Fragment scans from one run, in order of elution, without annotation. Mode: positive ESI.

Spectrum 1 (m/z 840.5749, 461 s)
65.0324 7
76.9762 6
113.0544 6
135.9318 7
152.8228 6
163.9461 7
184.0735 24
194.2448 6
357.0047 6
506.3366 7
528.7773 13
546.7885 100
626.7517 9
644.7646 23
712.9609 27
824.6394 8

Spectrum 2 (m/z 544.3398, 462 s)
106.0153 3
113.1298 4
150.0547 9
203.1695 4
211.7800 26
211.7926 100
399.3633 5

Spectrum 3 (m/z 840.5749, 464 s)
77.9161 6
140.8367 6
184.0734 30
205.9418 6
302.9550 6
306.2624 6
311.1306 5
470.5494 6
528.7783 12
546.7878 100
595.0907 7
644.7637 31
712.3954 20

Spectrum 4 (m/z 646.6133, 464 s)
52.9915 6
89.0084 6
184.0733 38
211.9584 82
211.9715 100
239.2982 5
310.1483 7
338.1943 6
397.9880 7
420.0068 6
425.2468 7
477.6708 6

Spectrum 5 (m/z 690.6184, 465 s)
74.0806 14
88.9639 11
184.0733 100
185.0766 13
186.0778 14
195.7813 12

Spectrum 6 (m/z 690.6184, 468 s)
64.0871 16
166.9705 20
184.0734 100
191.9417 15
206.0120 17
426.6531 20
528.1614 16
549.4319 18
600.4606 20

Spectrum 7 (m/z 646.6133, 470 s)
60.0653 5
65.0477 4
117.1109 4
184.0733 17
264.2685 88
265.2720 100
266.2756 44
362.4110 4
404.9521 5
446.4365 7
447.4381 7
448.4419 35
458.9108 4
464.4465 26
465.4500 40
466.4530 92
532.0483 5
628.5059 96

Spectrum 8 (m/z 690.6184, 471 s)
84.0353 54
97.9911 50
169.1758 53
181.2352 57
184.0738 100
195.8811 56
227.0896 56
416.4335 61

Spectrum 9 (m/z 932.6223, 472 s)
122.9680 4
184.0735 6
211.9039 6
211.9274 100
211.9412 20
211.9518 24
211.9612 27
211.9701 27
211.9790 17
211.9884 7
211.9996 4
213.2424 4
304.0936 4
526.3286 4
604.0821 4
630.9644 5
732.4882 4
886.5284 5

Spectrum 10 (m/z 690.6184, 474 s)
55.9047 3
59.9723 3
110.0022 4
149.8882 5
161.8774 4
184.0734 5
211.9280 100
211.9407 14
211.9506 18
211.9598 22
211.9685 21
211.9771 16
211.9862 5
262.8299 4
270.7105 4
480.8855 5

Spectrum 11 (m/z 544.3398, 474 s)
56.0245 5
77.8905 8
116.0112 9
128.0329 6
150.0547 7
211.7811 77
211.7941 100
224.1585 6
263.9479 7
332.9122 6
340.6820 6
367.8795 6
368.0018 8
377.3210 41
467.3737 9

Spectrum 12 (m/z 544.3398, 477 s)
116.0109 9
137.8515 4
150.0548 4
180.1274 4
211.9082 6
211.9188 21
211.9335 100
211.9460 20
211.9565 22
211.9653 28
211.9745 22
211.9828 9
211.9935 5
294.9159 5
377.3199 26
386.1473 5
467.3734 9
518.1959 4

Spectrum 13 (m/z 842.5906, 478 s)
61.0291 5
72.0608 5
81.9458 6
133.8850 6
163.8724 6
184.0734 34
211.9059 8
211.9185 57
211.9348 100
211.9468 35
211.9580 47
211.9674 51
211.9765 31
211.9872 11
525.2005 6
547.5410 6
784.9611 6

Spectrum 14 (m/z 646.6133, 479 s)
59.9547 5
67.9171 4
184.0736 16
264.2686 85
265.2720 93
266.2747 36
283.2831 5
336.2235 5
373.0883 5
447.4378 7
448.4419 42
464.4455 22
465.4492 33
466.4523 96
505.3878 100
521.8463 5
593.5038 4
628.5051 93

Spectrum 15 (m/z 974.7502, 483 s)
172.0496 5
200.9647 5
211.9072 5
211.9264 31
211.9549 45
211.9667 100
211.9782 14
259.2549 5
261.1298 4
657.6224 5
661.1902 5
668.7693 5
865.9100 5

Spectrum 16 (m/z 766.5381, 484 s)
70.9988 6
77.8965 5
86.9020 5
162.1906 5
205.7849 5
211.9126 8
211.9360 50
211.9572 42
211.9689 100
211.9808 26
300.9298 5
377.0345 5
397.8015 5
615.5208 6
630.0173 5
637.6981 5
657.4032 5

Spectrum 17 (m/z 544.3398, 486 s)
131.1613 3
163.1671 3
209.9879 3
211.7877 100
358.7201 3
393.0740 3
406.3109 25
424.3210 7

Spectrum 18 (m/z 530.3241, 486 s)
73.0288 6
77.8914 3
89.0601 4
165.0909 3
211.9310 44
211.9495 26
211.9640 53
211.9748 48
211.9847 11
261.2855 4
261.7517 3
277.9838 4
311.7200 4
359.2054 27
387.3254 100
393.6544 4
485.3481 7
495.3943 7

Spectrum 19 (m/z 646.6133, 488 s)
52.9027 6
102.8767 6
106.9461 6
170.0009 7
184.0733 11
211.9154 29
211.9341 87
211.9532 46
211.9651 100
211.9758 59
211.9902 10
212.0052 7
219.2111 7
258.0423 6
265.2719 6
286.8983 7
299.6730 6
478.3537 8

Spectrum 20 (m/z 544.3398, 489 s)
114.9880 5
127.0885 4
211.7844 100
215.9095 4
322.3463 4
333.7172 4
406.3111 27
424.3193 9
444.7308 4

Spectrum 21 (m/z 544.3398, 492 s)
61.9848 5
68.0428 6
74.0752 6
133.0505 6
211.7827 100
211.7957 75
406.3115 42
422.6593 6
424.3205 13
526.3860 7
538.8249 6

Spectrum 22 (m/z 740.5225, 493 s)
59.8866 7
101.8536 5
137.8666 6
147.8389 6
157.9371 6
184.0736 7
211.9136 13
211.9353 58
211.9559 42
211.9677 100
211.9791 40
211.9944 6
218.1104 6
260.2595 6
298.3487 5
310.3844 6
325.8412 7
576.2971 6

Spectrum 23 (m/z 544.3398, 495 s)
60.0886 3
211.7795 23
211.7917 100
223.9831 4
231.7891 4
301.1655 4
406.3097 23
424.3215 5

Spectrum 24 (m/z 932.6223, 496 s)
85.0823 4
93.9258 4
107.0595 4
140.9000 4
148.0573 4
169.1619 4
211.9476 20
211.9658 100
234.8807 4
257.2495 4
540.7748 16
638.7474 16

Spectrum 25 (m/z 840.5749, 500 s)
82.0905 3
115.0193 3
152.0480 4
184.0733 42
211.9380 4
211.9668 100
391.7472 4
474.4311 4
528.7778 16
546.7886 52
644.7636 8
840.5708 6

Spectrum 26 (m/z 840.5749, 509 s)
64.9887 6
156.8090 7
170.0576 14
184.0732 100
205.8748 7
285.7516 6
331.1604 6
528.7773 14
542.2788 6
546.7877 90
564.7001 8
617.0093 6
626.7530 9
644.7620 31
712.9476 16
713.0097 8
729.2829 8
840.5691 10

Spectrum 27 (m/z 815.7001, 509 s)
66.0680 4
101.0869 4
108.8676 4
124.8978 5
132.1228 4
184.0731 8
211.1488 4
211.7831 5
211.9630 100
211.9759 28
241.8015 4
491.7859 4
562.3780 5

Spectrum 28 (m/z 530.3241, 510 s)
73.0290 5
119.0980 4
133.0860 5
153.9030 4
165.1297 4
211.9150 4
211.9292 4
211.9648 100
211.9778 36
293.2203 4
296.7842 4
320.8543 5
355.1042 5
359.2061 25
432.1447 5
443.2713 4
476.4260 5
485.3474 6

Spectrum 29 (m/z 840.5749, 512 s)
72.9435 4
151.0636 4
170.0578 4
184.0733 100
194.0262 4
218.2441 3
482.6868 4
528.7764 7
546.7882 59
552.2849 4
626.7533 5
644.7646 16
688.7612 4
711.7947 9
711.8564 4
716.9236 4
822.5623 4
840.5718 6

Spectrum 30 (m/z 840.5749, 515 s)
65.0765 3
103.8815 3
116.1405 4
156.2049 4
184.0734 100
233.2964 4
382.7244 4
433.4738 4
464.2778 4
508.1182 4
528.7784 9
546.7886 56
626.7515 5
644.7634 14
684.5015 4
712.6116 16
840.5704 17

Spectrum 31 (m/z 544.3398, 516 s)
50.9235 4
59.9811 4
104.9217 4
118.9301 5
187.9935 4
211.7845 100
211.7975 28
413.0570 4
422.8767 5
461.9754 6
481.9486 5
525.2968 5

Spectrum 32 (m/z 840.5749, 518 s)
64.9736 5
96.9260 5
172.9572 5
184.0734 100
340.7441 6
412.6746 6
528.7778 10
546.7889 65
626.7561 7
644.7645 23
712.6524 21
777.4799 6
840.5728 6

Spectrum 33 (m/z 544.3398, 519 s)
63.0646 4
73.8942 5
146.9050 4
198.2379 4
208.8509 4
211.7785 25
211.7910 100
305.8751 4
313.8804 4
406.3098 5
456.5262 5
486.2131 4

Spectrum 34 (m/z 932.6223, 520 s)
116.9322 7
138.9671 5
169.8354 6
211.9234 10
211.9321 12
211.9599 100
211.9725 96
240.7790 6
252.7300 6
325.9002 6
452.7711 7
540.7722 24
638.7471 23
744.1636 7
837.4426 6

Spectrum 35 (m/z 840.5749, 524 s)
72.0813 6
170.0578 10
176.0670 7
184.0734 64
211.9580 86
211.9710 100
253.0660 6
409.7262 7
528.7779 13
546.7890 90
551.4158 6
586.9752 6
608.7428 7
626.7576 10
644.7635 28
682.6802 6
767.2032 8

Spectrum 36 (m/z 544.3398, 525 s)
53.0358 4
63.0629 3
112.0640 4
182.8778 4
198.0281 4
211.9280 4
211.9677 100
211.9779 19
282.3210 4
375.0456 4

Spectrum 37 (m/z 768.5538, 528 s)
66.0449 4
77.8749 4
154.9611 3
197.8230 4
211.9225 4
211.9662 100
211.9763 13
213.9570 3
279.9520 4
376.8493 24
416.6905 4
459.8732 4
471.3607 4
474.8258 16
516.0989 4
595.5989 4
649.2263 4
722.3347 4

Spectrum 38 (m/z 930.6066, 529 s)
72.0380 5
127.8480 4
184.0737 8
211.9614 100
211.9741 55
304.7270 5
389.9292 5
437.0885 6
440.0269 5
522.6909 5
553.0243 5

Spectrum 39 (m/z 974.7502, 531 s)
117.9280 5
122.0683 5
136.0606 5
136.8714 5
147.1121 5
153.8250 4
211.9242 11
211.9299 14
211.9482 21
211.9560 58
211.9681 100
236.7274 5
277.7046 5
379.9912 5
789.3038 5
901.0916 5

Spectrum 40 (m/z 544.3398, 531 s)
65.0362 3
77.0674 3
211.7865 100
388.2563 4
406.3104 18
424.3215 6
524.3932 4
526.3448 8

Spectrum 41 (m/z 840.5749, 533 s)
62.0787 6
64.9408 6
64.9766 7
66.8969 6
127.9444 6
134.8874 7
184.0733 36
247.7406 6
257.7231 8
299.9036 9
394.9375 7
528.7784 9
534.2716 7
546.7881 100
644.7638 29
654.4624 6
712.9742 26

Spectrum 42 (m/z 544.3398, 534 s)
51.0636 5
65.0774 4
211.7790 46
211.7916 100
234.9470 5
261.8060 4
291.0993 5
406.3102 60
424.3201 38
477.1107 5
526.3450 20

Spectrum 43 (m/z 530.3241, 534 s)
73.0290 5
133.0860 9
160.1225 4
207.1257 4
207.1373 4
211.9659 100
211.9787 25
320.8293 5
359.2063 24
415.2243 5
484.4293 4
485.3474 6
495.4407 7

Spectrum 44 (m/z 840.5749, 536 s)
64.9880 7
163.9275 6
170.8840 7
184.0735 38
353.8354 6
528.7803 14
546.7886 100
607.9974 6
626.7571 6
644.7660 21
666.6087 7
710.4902 7
711.6863 20
756.7712 6

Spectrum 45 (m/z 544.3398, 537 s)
74.1032 5
76.9991 4
77.0683 4
107.0256 4
201.1667 4
202.2061 4
211.7788 34
211.7915 100
322.3782 5
391.3306 4
406.3103 37
424.3207 23
437.7706 4
526.3445 20

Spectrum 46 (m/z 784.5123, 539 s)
62.9131 3
75.9250 4
93.0577 3
95.9717 3
184.0733 15
211.9656 100
244.9657 4
392.8218 11
728.7833 3

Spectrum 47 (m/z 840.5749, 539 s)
64.9332 6
65.0753 5
77.0805 7
141.8910 6
184.0733 52
546.7872 100
626.7592 8
644.7634 39
712.6367 15

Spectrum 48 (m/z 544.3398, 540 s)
132.1019 3
165.1483 4
167.1498 4
209.8603 3
211.7777 20
211.7900 100
327.0313 4
406.3106 17
424.3220 7
428.8326 3
435.9986 5
472.4460 4

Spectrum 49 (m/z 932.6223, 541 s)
77.0575 5
222.8205 5
259.1692 100
302.2833 5
339.7591 5
373.2132 5
392.3430 4
529.0328 5
540.7741 25
638.7487 22
712.4381 5
712.5013 10
849.6974 5
865.4770 5
877.5767 6
880.3262 6

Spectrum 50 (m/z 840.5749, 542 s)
67.0773 5
76.0998 4
111.9036 5
111.9271 5
112.9067 5
184.0732 37
215.7799 5
304.9928 5
334.7564 6
344.8097 5
528.7770 11
539.2744 5
546.7877 100
644.7640 33
712.1115 10

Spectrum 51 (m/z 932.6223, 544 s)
132.8366 3
191.1957 4
196.8474 4
211.9216 4
211.9313 5
211.9614 100
211.9736 24
258.2477 4
259.1689 30
395.1354 4
540.7731 26
635.1196 4
638.7506 21

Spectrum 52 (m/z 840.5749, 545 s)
65.0436 8
184.0735 50
333.3942 6
413.3747 7
508.4596 6
528.7773 22
546.7880 100
626.7514 10
644.7632 32
648.7319 6
711.6863 12

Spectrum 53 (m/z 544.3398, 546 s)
50.0724 3
53.0396 3
55.9648 3
58.9239 3
165.8771 3
211.7839 100
213.9035 3
223.1861 4
238.9770 4
347.3143 5
406.3087 4
440.1412 3
499.3324 6

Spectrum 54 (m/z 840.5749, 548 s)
84.9760 5
184.0732 45
211.9262 25
211.9473 21
211.9551 33
211.9667 100
301.2548 5
342.9002 4
349.1131 4
349.8253 4
391.2093 4
528.7792 8
546.7881 71
586.9906 5
626.7532 8
644.7632 10
724.2162 5
819.9360 5

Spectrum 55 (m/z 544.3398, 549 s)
52.9805 3
75.8729 4
93.8988 4
141.0778 4
191.1093 4
211.9189 8
211.9230 11
211.9435 18
211.9462 18
211.9536 17
211.9650 100
211.9773 27
218.1192 4
350.1015 5
376.3571 5
467.7490 6
499.3333 10

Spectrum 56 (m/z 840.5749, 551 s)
64.9765 6
65.9349 5
146.1567 6
153.1512 6
184.0733 61
291.9409 6
310.6979 7
338.7593 6
382.1050 7
528.7773 32
536.1411 7
546.7879 100
626.7537 7
644.7643 31
712.7572 13
712.8298 14
840.5692 8

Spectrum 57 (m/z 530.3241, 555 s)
61.0154 3
65.0772 2
66.9792 2
101.8829 2
133.0860 5
177.1124 3
229.1159 3
229.1434 99
291.2327 5
320.3274 3
341.3049 100
359.2069 20
368.3066 3
485.3464 4
495.4040 70
495.4404 5
503.1613 3

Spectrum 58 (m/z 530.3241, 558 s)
73.0288 4
173.1170 6
211.9095 3
211.9199 21
211.9346 49
211.9456 13
211.9554 13
211.9645 14
211.9731 12
211.9815 4
211.9916 3
212.0310 3
229.1434 100
341.3048 99
359.2067 11
375.1763 3
485.3469 5
495.4038 90

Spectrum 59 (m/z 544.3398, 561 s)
90.8957 4
114.1174 3
174.0202 3
211.7768 14
211.7892 100
243.1614 4
257.2111 4
290.2858 3
295.2623 4
366.4317 3
389.8048 4
406.3116 6
424.3203 12

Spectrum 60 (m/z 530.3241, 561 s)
133.0860 3
173.1172 7
229.1433 100
291.2320 3
341.3049 88
359.2060 8
485.3474 6
495.4043 89

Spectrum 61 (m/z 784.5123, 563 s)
58.9854 3
77.8842 4
128.1554 4
184.0734 4
211.9247 100
211.9380 18
211.9473 18
211.9563 17
211.9650 19
211.9735 15
497.4328 4
522.4597 5
524.4661 17
552.8353 4

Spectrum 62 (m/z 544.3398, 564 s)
70.9141 6
80.8908 6
112.0350 6
126.0918 6
129.0507 6
130.0039 6
211.7806 100
211.7936 87
257.2109 10
282.1850 7
346.8297 7
406.3098 49
424.3203 52
440.0259 6
454.0216 6
509.4178 6
526.3434 12

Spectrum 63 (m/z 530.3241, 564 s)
50.0300 2
59.9977 2
65.0640 2
65.0659 2
73.0291 2
91.9922 3
101.0284 2
109.1014 2
133.0857 4
173.1175 5
229.1432 79
247.2839 2
341.3047 70
359.2070 16
485.3465 5
495.4041 100
495.4360 4

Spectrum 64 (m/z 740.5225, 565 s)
63.0374 5
74.9816 5
80.9909 5
94.0666 5
152.1146 4
211.9041 5
211.9147 25
211.9298 100
211.9419 16
211.9529 28
211.9621 35
211.9713 25
211.9801 13
268.0347 5

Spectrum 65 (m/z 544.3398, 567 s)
77.0689 6
101.0181 6
183.1999 6
211.7798 100
211.7928 80
335.8726 6
406.3102 57
424.3206 28
481.9088 7
526.3419 9

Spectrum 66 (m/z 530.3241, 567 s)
103.9214 2
133.0860 2
160.0177 3
173.1175 9
196.8017 2
229.1434 43
291.2316 3
320.9677 2
341.3050 49
359.2062 16
364.8418 2
485.3458 4
495.4041 100
495.4401 8
513.3497 3

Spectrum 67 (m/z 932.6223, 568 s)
91.9986 5
93.9748 4
95.0644 5
115.0578 5
211.9262 100
211.9415 28
211.9543 43
211.9642 57
211.9737 36
211.9837 8
411.9784 5
424.3903 5
540.7746 7
665.1086 5
753.4642 37
812.5415 80

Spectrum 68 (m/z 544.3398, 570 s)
59.0393 4
67.9475 5
105.9754 3
166.2180 4
211.7826 100
284.9157 3
288.2805 3
406.3112 9
424.3214 5
426.3605 4
470.3855 4

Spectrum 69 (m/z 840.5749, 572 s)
77.8856 6
114.8705 5
120.0979 5
130.0286 5
184.0731 76
211.9274 100
211.9416 27
211.9539 43
211.9638 55
211.9735 37
211.9845 7
528.7788 9
546.7440 5
546.7878 52
592.0936 5
622.9901 5
644.7650 8
840.5715 10

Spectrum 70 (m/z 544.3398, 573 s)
50.9987 5
53.9662 5
63.0218 5
139.8329 5
151.1483 5
211.9160 29
211.9328 100
211.9470 31
211.9593 55
211.9690 58
211.9789 32
211.9907 7
240.1341 6
311.8687 5
491.4056 5
515.4608 6

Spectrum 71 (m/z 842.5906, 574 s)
68.8886 4
180.1498 5
184.0736 46
211.9034 5
211.9138 24
211.9292 100
211.9420 23
211.9533 32
211.9628 38
211.9719 28
211.9805 12
399.9914 4

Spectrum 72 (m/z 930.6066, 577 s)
89.1150 4
184.0732 9
190.0685 4
211.9156 13
211.9290 100
211.9496 15
211.9584 16
211.9668 14
211.9751 11
211.9836 5
341.9177 4
361.8031 4
715.8019 4
795.3453 5
803.1111 4
812.9385 4
888.3363 4

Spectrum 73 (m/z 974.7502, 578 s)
70.9653 5
134.0391 5
139.9087 6
173.0863 6
211.9064 9
211.9161 54
211.9303 100
211.9400 25
211.9490 17
211.9576 20
211.9661 19
211.9743 9
211.9827 7
531.6639 5
578.2344 5
591.2612 6

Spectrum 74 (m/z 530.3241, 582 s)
204.9259 4
211.9202 35
211.9344 100
211.9444 20
211.9538 15
211.9622 15
211.9707 15
211.9786 12
211.9877 6
229.1438 5
341.3039 9
351.8608 5
359.2067 31
383.8063 4
485.3469 19
495.4028 8
495.4417 6
519.9922 5

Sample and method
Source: Saccharomyces cerevisiae
Instrument: Q Exactive
Run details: material: yeast lipid extract spiked with target lipid standards; method: LC-MS PRM, Q Exactive HF, C18 reverse phase
Dataset: MetaboLights MTBLS1376 - GNPS LipidCreator workbench to probe the lipidomic landscape - Targeted lipidomics analysis of S. cerevisiae to determine true and false identification
